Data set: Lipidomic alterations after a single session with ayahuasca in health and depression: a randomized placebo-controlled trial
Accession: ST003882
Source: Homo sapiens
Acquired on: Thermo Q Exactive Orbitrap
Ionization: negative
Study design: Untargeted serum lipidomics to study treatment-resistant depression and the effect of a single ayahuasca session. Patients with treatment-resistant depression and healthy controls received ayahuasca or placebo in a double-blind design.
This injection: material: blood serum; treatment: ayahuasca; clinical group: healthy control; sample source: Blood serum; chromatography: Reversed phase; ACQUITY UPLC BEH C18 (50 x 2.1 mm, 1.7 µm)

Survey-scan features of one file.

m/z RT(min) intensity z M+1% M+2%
172.9502 2.68 1.1e5 - - -
114.9363 2.68 8.5e4 - - -
141.0111 2.69 3.0e5 - - -
431.8351 2.69 8.9e4 - - -
117.0194 2.70 9.8e4 - - -
509.8122 2.70 7.8e4 - - -
345.1552 2.73 7.7e4 - - -
300.9120 2.74 1.1e5 - - -
205.1597 2.75 4.4e5 1 17 -
265.1479 2.76 8.7e4 - - -
155.1077 2.76 8.5e4 - - -
431.3012 2.76 8.1e4 - - -
312.8988 2.78 3.3e5 - - -
294.9425 2.78 1.0e5 - - -
313.1652 2.78 8.2e4 - - -
141.0112 2.80 3.0e5 - - -
430.8355 2.80 2.5e5 - - -
494.8279 2.80 1.3e5 - - -
134.8652 2.80 8.1e4 - - -
311.9016 2.81 4.7e5 - - -
350.8500 2.81 9.5e4 - - -
140.9726 2.83 1.5e5 - - -
275.9713 2.83 8.5e4 - - -
360.8788 2.83 7.9e4 - - -
274.8796 2.84 1.1e5 - - -
141.0629 2.84 1.0e5 - - -
306.0265 2.84 7.5e4 - - -
146.9602 2.86 1.6e5 - - -
452.8727 2.86 8.5e4 - - -
141.0113 2.87 2.9e5 - - -
123.0564 2.87 7.9e4 - - -
508.8126 2.89 1.9e5 - - -
183.0331 2.90 7.6e4 - - -
141.0613 2.91 1.5e5 - - -
453.1984 2.91 1.3e5 - - -
293.8911 2.92 4.5e5 - - -
436.8580 2.92 9.9e4 - - -
412.8244 2.92 9.1e4 - - -
147.0134 2.92 7.9e4 - - -
142.9751 2.92 7.8e4 - - -
432.8325 2.92 7.6e4 - - -
371.8682 2.95 2.7e5 - - -
572.8053 2.95 1.6e5 - - -
448.8460 2.95 1.3e5 - - -
231.9433 2.95 8.2e4 - - -
140.9721 2.96 1.4e5 - - -
285.2072 2.97 8.8e4 - - -
141.0113 3.00 3.0e5 - - -
173.0454 3.00 9.0e4 - - -
550.7687 3.03 1.1e5 - - -
444.8636 3.03 1.0e5 - - -
141.0111 3.05 2.8e5 - - -
352.8571 3.05 9.7e4 - - -
524.2780 3.06 1.2e5 - - -
217.0131 3.06 9.1e4 - - -
237.9504 3.07 1.3e5 - - -
329.2485 3.08 3.0e5 1 28 -
203.0925 3.11 7.9e4 - - -
127.0765 3.11 7.6e4 - - -
172.9506 3.13 9.3e4 - - -
294.8882 3.15 2.9e5 - - -
336.8937 3.15 1.7e5 - - -
339.1395 3.15 1.4e5 - - -
337.1426 3.16 4.2e5 - - -
347.1714 3.16 3.0e5 - - -
471.8830 3.16 8.9e4 - - -
146.9708 3.17 1.5e5 - - -
348.2755 3.19 2.3e5 - - -
146.9183 3.21 7.9e4 - - -
146.9601 3.22 1.7e5 - - -
286.9508 3.22 9.4e4 - - -
139.0231 3.22 8.2e4 - - -
452.2938 3.23 9.5e4 - - -
147.0138 3.23 7.9e4 - - -
141.0627 3.24 1.2e5 - - -
230.0281 3.24 8.7e4 - - -
131.0614 3.24 7.8e4 - - -
500.2781 3.26 1.6e5 - - -
412.9501 3.26 1.3e5 - - -
267.2330 3.28 3.6e5 1 22 -
217.0117 3.28 2.9e5 - - -
357.9746 3.28 8.4e4 - - -
550.8397 3.29 8.7e4 - - -
229.1444 3.31 9.2e4 - - -
410.1621 3.31 7.6e4 - - -
217.1080 3.32 1.0e5 - - -
468.8368 3.33 8.1e4 - - -
389.1815 3.33 8.0e4 - - -
227.0925 3.33 7.7e4 - - -
393.9040 3.34 2.3e5 - - -
467.3122 3.34 2.0e5 - - -
330.9470 3.34 1.8e5 - - -
127.0765 3.34 9.1e4 - - -
283.1915 3.34 8.1e4 - - -
117.0558 3.34 7.8e4 - - -
174.9924 3.35 3.4e5 - - -
216.9858 3.35 1.0e5 - - -
163.0401 3.35 9.9e4 - - -
532.9814 3.37 2.7e5 - - -
146.9606 3.37 1.7e5 - - -
568.9479 3.37 1.3e5 - - -
235.9209 3.37 1.2e5 - - -
140.9863 3.37 1.1e5 - - -
360.9767 3.38 3.3e5 - - -
538.9983 3.38 2.3e5 - - -
203.9908 3.38 2.2e5 - - -
408.8695 3.38 1.9e5 - - -
412.8951 3.38 1.8e5 - - -
302.9990 3.38 1.5e5 - - -
274.9623 3.38 9.8e4 - - -
257.1396 3.38 9.4e4 - - -
140.9736 3.38 8.8e4 - - -
390.9137 3.39 2.7e5 - - -
236.9531 3.39 1.6e5 - - -
442.9796 3.40 1.7e5 - - -
382.0125 3.40 1.5e5 - - -
428.9149 3.40 1.4e5 - - -
201.0156 3.40 1.2e5 - - -
331.1397 3.40 9.4e4 - - -
165.0193 3.40 8.1e4 - - -
518.0056 3.40 7.7e4 - - -
217.0129 3.41 4.5e5 - - -
190.8945 3.41 2.2e5 - - -
216.9888 3.41 2.1e5 - - -
434.9319 3.41 1.4e5 - - -
219.9991 3.41 1.3e5 - - -
472.9168 3.41 9.5e4 - - -
118.0411 3.41 9.1e4 - - -
442.8665 3.43 1.9e5 - - -
396.9822 3.43 1.5e5 - - -
547.8629 3.43 1.3e5 - - -
159.0149 3.43 1.3e5 - - -
501.0258 3.43 1.0e5 - - -
442.0199 3.43 9.8e4 - - -
412.9373 3.43 8.0e4 - - -
256.9459 3.44 4.4e5 - - -
318.9950 3.44 4.0e5 - - -
373.8975 3.44 3.8e5 - - -
361.0113 3.44 3.0e5 - - -
330.8926 3.44 2.7e5 - - -
344.9988 3.44 2.4e5 - - -
336.9518 3.44 1.8e5 - - -
217.0859 3.44 1.7e5 - - -
412.8740 3.44 1.7e5 - - -
414.8723 3.44 1.1e5 - - -
510.9177 3.44 8.7e4 - - -
216.9919 3.45 4.9e5 - - -
476.9845 3.45 3.1e5 1 37 -
365.0314 3.45 2.3e5 - - -
157.0355 3.45 1.9e5 - - -
112.0016 3.45 1.3e5 - - -
188.0051 3.45 9.7e4 - - -
462.9689 3.45 9.0e4 - - -
218.9992 3.46 4.9e5 - - -
394.9813 3.46 4.4e5 1 30 -
441.0177 3.46 4.4e5 - - -
255.9486 3.46 4.1e5 - - -
343.0369 3.46 3.9e5 1 35 28
285.0261 3.46 3.7e5 - - -
379.0036 3.46 3.3e5 1 39 -
216.9184 3.46 2.4e5 - - -
517.0036 3.46 2.2e5 - - -
476.2778 3.46 2.0e5 - - -
146.9606 3.46 1.4e5 - - -
194.9280 3.46 1.2e5 - - -
194.9817 3.46 9.8e4 - - -
258.9160 3.46 7.8e4 - - -
339.2901 3.46 7.7e4 - - -
216.9944 3.48 4.5e5 - - -
314.9158 3.48 3.5e5 - - -
295.9202 3.48 2.7e5 - - -
614.9843 3.48 2.3e5 - - -
221.9994 3.48 1.4e5 - - -
400.9982 3.49 2.6e5 1 30 30
217.0897 3.49 2.2e5 - - -
141.0623 3.49 1.3e5 - - -
406.9360 3.49 1.3e5 - - -
243.1601 3.49 9.2e4 - - -
122.0329 3.49 8.9e4 - - -
249.1497 3.49 8.4e4 - - -
209.9341 3.50 2.7e5 - - -
194.9557 3.50 2.4e5 - - -
269.0131 3.50 2.1e5 - - -
264.9461 3.50 2.0e5 - - -
314.9803 3.50 1.9e5 - - -
279.0391 3.50 1.1e5 - - -
599.0066 3.50 1.1e5 - - -
178.9782 3.50 1.0e5 - - -
427.0018 3.50 8.9e4 - - -
131.0713 3.50 8.8e4 - - -
287.9114 3.51 4.2e5 - - -
176.9809 3.51 2.0e5 - - -
222.9764 3.51 1.4e5 - - -
271.9254 3.51 9.9e4 - - -
418.9545 3.51 9.7e4 - - -
204.0309 3.51 8.2e4 - - -
284.0300 3.52 4.0e5 - - -
203.9827 3.52 2.6e5 - - -
289.9085 3.52 1.7e5 - - -
140.9721 3.52 1.4e5 - - -
